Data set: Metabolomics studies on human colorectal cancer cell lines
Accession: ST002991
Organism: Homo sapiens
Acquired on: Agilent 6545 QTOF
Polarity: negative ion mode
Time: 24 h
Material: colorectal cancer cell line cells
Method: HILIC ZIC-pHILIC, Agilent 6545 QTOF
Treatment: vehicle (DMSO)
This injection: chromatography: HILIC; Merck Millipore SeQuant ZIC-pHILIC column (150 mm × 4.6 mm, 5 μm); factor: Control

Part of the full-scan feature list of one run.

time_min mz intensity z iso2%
27.13 312.548 2.3e3 2 -
27.14 198.969 7.6e3 - -
27.14 165.019 5.7e3 - -
27.14 335.038 3.3e3 - -
27.14 544.871 3.0e3 - -
27.17 268.993 2.3e3 - -
27.17 376.030 2.2e3 - -
27.18 640.862 3.8e3 - -
27.19 342.047 2.9e3 - -
27.19 235.007 2.6e3 - -
27.19 546.844 2.3e3 - -
27.21 390.891 5.6e3 - -
27.21 434.122 3.3e3 - -
27.22 418.100 3.3e3 - -
27.23 466.892 8.7e3 - -
27.25 589.853 5.3e3 - -
27.25 474.845 2.2e3 - -
27.26 164.051 7.6e3 - -
27.27 121.029 4.6e3 - -
27.28 196.909 3.0e3 - -
27.29 273.886 2.1e3 - -
27.30 544.846 7.0e3 - -
27.30 272.901 4.3e3 - -
27.30 571.842 2.3e3 - -
27.31 334.565 2.5e3 - -
27.32 648.819 3.2e3 - -
27.32 234.925 2.3e3 - -
27.34 437.089 3.5e3 - -
27.34 121.043 3.2e3 - -
27.34 242.979 2.4e3 - -
27.35 312.549 2.3e3 - -
27.36 487.879 6.1e3 - -
27.36 196.904 3.2e3 - -
27.37 436.110 7.7e3 - -
27.37 174.960 3.2e3 - -
27.37 234.922 2.2e3 - -
27.38 434.099 7.9e3 - -
27.38 622.822 2.5e3 - -
27.39 565.855 3.2e3 - -
27.40 451.078 3.9e3 - -
27.41 251.031 4.9e3 - -
27.43 468.867 4.3e3 - -
27.43 544.870 3.1e3 - -
27.45 189.047 2.8e3 - -
27.45 390.912 2.6e3 - -
27.45 589.880 2.4e3 - -
27.46 347.103 4.4e3 - -
27.47 410.901 4.2e3 - -
27.49 302.931 2.1e3 - -
27.52 251.049 2.8e3 - -
27.52 347.125 2.7e3 - -
27.52 345.045 2.3e3 - -
27.52 352.869 2.3e3 - -
27.52 468.891 2.2e3 - -
27.52 526.071 2.1e3 - -
27.53 335.042 4.9e3 - -
27.53 196.908 3.8e3 - -
27.53 174.971 3.3e3 - -
27.53 642.832 3.2e3 - -
27.56 640.834 7.9e3 - -
27.56 488.877 3.3e3 - -
27.56 334.565 2.7e3 - -
27.57 426.079 5.7e3 - -
27.57 417.574 2.3e3 - -
27.60 474.842 3.9e3 - -
27.60 197.959 3.9e3 - -
27.60 412.114 3.3e3 - -
27.60 293.899 2.2e3 - -
27.60 325.045 2.1e3 - -
27.61 312.549 2.5e3 - -
27.62 326.036 5.1e3 - -
27.62 338.896 2.1e3 - -
27.63 603.988 2.2e3 - -
27.64 426.580 4.1e3 2 -
27.64 343.058 2.2e3 - -
27.65 189.046 3.7e3 - -
27.65 418.099 3.5e3 - -
27.65 268.010 3.0e3 - -
27.66 242.103 3.1e3 - -
27.66 293.894 2.7e3 - -
27.66 467.892 2.5e3 - -
27.67 344.041 8.5e3 - -
27.67 325.540 3.4e3 - -
27.69 225.004 2.2e3 - -
27.70 396.865 5.3e3 - -
27.71 641.833 3.6e3 - -
27.71 426.101 3.4e3 - -
27.72 198.970 6.1e3 - -
27.72 640.862 3.6e3 - -
27.72 718.810 2.4e3 - -
27.73 303.564 2.3e3 - -
27.73 510.902 2.2e3 - -
27.74 334.544 5.1e3 - -
27.74 233.039 3.6e3 - -
27.74 293.896 3.0e3 - -
27.74 396.887 2.2e3 - -
27.75 413.099 4.1e3 - -
27.75 350.860 2.3e3 - -
27.76 412.092 8.1e3 - -
27.76 224.020 3.0e3 - -
